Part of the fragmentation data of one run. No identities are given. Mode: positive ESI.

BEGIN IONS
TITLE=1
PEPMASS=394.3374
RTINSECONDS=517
124.9993 11
184.0719 100
250.2512 7
264.2678 68
265.2675 9
340.3684 5
END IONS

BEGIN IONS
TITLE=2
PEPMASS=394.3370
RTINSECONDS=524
82.0641 3
86.0958 8
124.9985 11
184.0723 100
185.0772 7
250.2513 5
264.2679 68
265.2726 14
340.3564 3
341.3572 3
END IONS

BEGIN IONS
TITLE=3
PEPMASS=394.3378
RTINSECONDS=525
86.0956 5
98.9845 3
124.9986 14
184.0729 100
185.0741 5
186.0758 3
250.2528 4
251.2576 3
264.2672 57
265.2696 14
340.3536 6
END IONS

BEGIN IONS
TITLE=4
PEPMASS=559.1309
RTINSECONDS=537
184.0714 3
223.0635 8
224.0636 5
225.0446 5
267.9993 3
268.9944 2
281.0504 3
283.0464 3
285.0073 4
287.0105 5
299.0627 4
300.0640 3
301.0587 5
355.0696 5
356.0693 4
357.0656 12
358.0685 5
559.1309 100
END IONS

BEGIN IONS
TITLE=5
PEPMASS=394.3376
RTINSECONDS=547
86.0968 4
124.9994 17
184.0730 100
185.0762 3
250.2519 10
264.2674 83
265.2676 8
340.3556 5
END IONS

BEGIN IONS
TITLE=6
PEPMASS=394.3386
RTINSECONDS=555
82.0657 3
86.0973 6
124.9974 8
184.0718 100
185.0757 6
186.0764 2
236.2356 2
250.2495 5
264.2675 57
265.2704 12
END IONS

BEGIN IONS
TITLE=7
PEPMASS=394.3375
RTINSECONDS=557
124.9984 12
184.0725 100
185.0731 5
250.2546 7
264.2676 55
265.2681 9
340.3562 5
END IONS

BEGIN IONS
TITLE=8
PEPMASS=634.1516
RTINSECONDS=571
223.0622 4
224.0598 2
225.0544 4
286.0044 2
287.0092 2
301.0528 2
302.0653 2
355.0726 4
356.0705 6
357.0670 10
358.0647 7
359.0631 2
360.0263 2
361.0298 3
372.1033 2
374.0964 3
431.0892 2
634.1506 100
END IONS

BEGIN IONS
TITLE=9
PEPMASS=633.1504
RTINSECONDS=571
223.0641 7
224.0629 7
225.0572 9
268.9964 4
285.0094 5
286.0048 4
287.0027 3
299.0616 8
300.0611 4
301.0572 5
355.0719 12
356.0703 7
357.0658 18
358.0670 5
361.0243 5
371.0998 4
373.1021 5
633.1497 100
END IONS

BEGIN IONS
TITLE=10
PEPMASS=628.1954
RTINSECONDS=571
149.0433 10
223.0621 55
225.0430 22
266.9977 17
281.0506 23
282.0517 9
285.0092 31
286.0081 8
297.0814 9
299.0598 41
300.0616 11
341.0170 9
355.0686 100
356.0698 34
357.0677 24
359.0264 20
371.0995 19
429.0895 11
END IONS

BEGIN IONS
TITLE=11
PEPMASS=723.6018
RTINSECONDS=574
723.6010 100
END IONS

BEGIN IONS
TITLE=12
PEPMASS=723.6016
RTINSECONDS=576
184.0722 1
601.5200 1
623.5067 1
723.6008 100
END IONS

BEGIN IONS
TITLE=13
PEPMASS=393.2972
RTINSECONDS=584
86.0968 9
124.9999 15
149.0232 55
184.0724 100
185.0748 7
250.2531 9
264.2682 71
265.2720 17
340.3555 4
393.2993 5
END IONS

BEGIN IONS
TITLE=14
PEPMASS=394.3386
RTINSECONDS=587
86.0969 4
124.9992 19
184.0726 100
236.2329 5
250.2534 8
264.2678 58
265.2696 14
340.3580 4
END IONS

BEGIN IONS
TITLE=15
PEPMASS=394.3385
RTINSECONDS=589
124.9980 18
184.0721 100
185.0723 9
236.2350 4
250.2545 6
264.2676 57
265.2701 16
340.3524 6
END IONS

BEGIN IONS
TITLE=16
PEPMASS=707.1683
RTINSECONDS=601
223.0644 6
224.0681 3
225.0434 2
225.0598 4
281.0482 3
282.0507 2
283.0479 4
286.0108 3
299.0662 6
300.0640 5
301.0571 3
355.0688 11
356.0676 10
357.0660 9
358.0703 3
361.0316 4
373.0935 4
707.1695 100
END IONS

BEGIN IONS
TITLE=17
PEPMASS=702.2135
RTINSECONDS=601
223.0621 59
225.0424 18
266.9969 11
281.0504 27
285.0084 31
297.0790 12
299.0605 46
300.0635 17
341.0154 22
342.0171 13
355.0702 100
356.0696 49
357.0651 21
359.0292 45
371.0999 31
429.0879 21
431.0836 13
603.5334 13
END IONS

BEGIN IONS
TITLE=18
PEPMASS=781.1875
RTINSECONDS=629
149.0423 5
184.0718 31
223.0625 11
224.0627 5
225.0623 7
281.0519 7
283.0503 6
285.0070 7
299.0619 11
300.0625 8
301.0529 5
355.0700 21
356.0703 21
357.0674 27
359.0280 7
361.0276 8
373.0991 9
781.1867 100
END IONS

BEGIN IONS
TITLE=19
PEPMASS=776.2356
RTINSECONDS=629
184.0719 57
223.0638 34
225.0433 11
281.0482 21
285.0092 27
297.0825 11
299.0618 38
300.0636 12
341.0152 18
355.0681 100
356.0684 39
357.0682 22
359.0274 34
360.0302 12
371.1002 33
372.1016 13
429.0885 29
430.0895 10
END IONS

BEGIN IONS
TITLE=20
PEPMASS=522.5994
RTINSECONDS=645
381.3343 4
522.5970 100
END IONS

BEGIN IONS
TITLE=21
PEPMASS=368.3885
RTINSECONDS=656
368.3868 43
368.4239 100
END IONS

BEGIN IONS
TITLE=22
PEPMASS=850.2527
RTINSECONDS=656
223.0637 26
225.0437 10
281.0499 17
285.0076 12
297.0817 11
299.0605 32
300.0620 10
341.0165 15
355.0701 100
356.0708 40
357.0668 24
359.0271 25
360.0267 10
371.1012 47
372.1010 21
429.0889 27
430.0857 13
445.1191 21
END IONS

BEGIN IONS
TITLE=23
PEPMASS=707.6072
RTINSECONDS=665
705.5944 5
707.6069 100
END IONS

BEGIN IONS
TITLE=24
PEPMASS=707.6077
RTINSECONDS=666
705.5901 16
707.6064 100
END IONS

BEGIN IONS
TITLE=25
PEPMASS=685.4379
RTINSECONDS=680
685.4352 100
685.6281 23
END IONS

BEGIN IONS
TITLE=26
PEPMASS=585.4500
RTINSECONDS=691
529.3873 11
530.3865 5
585.4482 100
END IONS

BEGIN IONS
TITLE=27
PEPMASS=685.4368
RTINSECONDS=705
497.2711 1
685.4358 100
END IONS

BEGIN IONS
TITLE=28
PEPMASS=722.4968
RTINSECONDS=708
495.2665 8
496.2669 3
551.3279 13
552.3318 5
607.3921 13
608.3934 5
663.4540 9
664.4571 4
685.4365 100
686.4401 27
END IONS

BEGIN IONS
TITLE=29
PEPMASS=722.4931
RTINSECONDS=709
495.2660 10
496.2705 3
551.3292 10
552.3304 4
607.3920 11
608.3933 5
663.4509 7
664.4567 4
685.4360 100
686.4395 26
END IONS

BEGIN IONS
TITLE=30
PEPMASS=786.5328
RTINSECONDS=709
123.0917 7
124.0860 100
125.0816 29
128.1060 7
184.0733 14
495.2618 7
551.3254 9
607.3916 14
608.3882 8
663.4468 7
664.4523 8
END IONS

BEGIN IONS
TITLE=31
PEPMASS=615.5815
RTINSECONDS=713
613.4774 1
615.5806 100
END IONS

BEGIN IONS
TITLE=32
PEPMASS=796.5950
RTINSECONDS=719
796.5950 100
END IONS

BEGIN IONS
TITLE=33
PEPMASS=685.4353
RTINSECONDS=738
685.3373 3
685.4340 100
END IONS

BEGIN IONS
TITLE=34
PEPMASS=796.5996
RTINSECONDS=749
796.0678 2
796.5961 100
797.0977 95
END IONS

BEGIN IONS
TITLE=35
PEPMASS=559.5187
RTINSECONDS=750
559.3417 5
559.3917 9
559.4204 11
559.5172 100
END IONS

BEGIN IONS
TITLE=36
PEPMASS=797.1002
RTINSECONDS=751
796.5974 96
797.0979 100
END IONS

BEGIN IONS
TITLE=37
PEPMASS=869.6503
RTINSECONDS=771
593.2651 4
799.6821 6
800.6901 4
869.6444 100
END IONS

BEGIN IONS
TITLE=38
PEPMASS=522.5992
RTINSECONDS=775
381.3326 4
522.5974 100
END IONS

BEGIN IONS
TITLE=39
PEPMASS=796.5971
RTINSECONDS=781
796.5975 100
END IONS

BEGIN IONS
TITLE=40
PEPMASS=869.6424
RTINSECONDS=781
799.6774 20
800.6962 10
801.6915 6
869.6443 100
END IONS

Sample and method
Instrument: maXis
Method: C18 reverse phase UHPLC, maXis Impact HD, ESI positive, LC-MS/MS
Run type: blank
Project: GFOP - Food - Italy - Italy plate1
Keywords: food, Italy
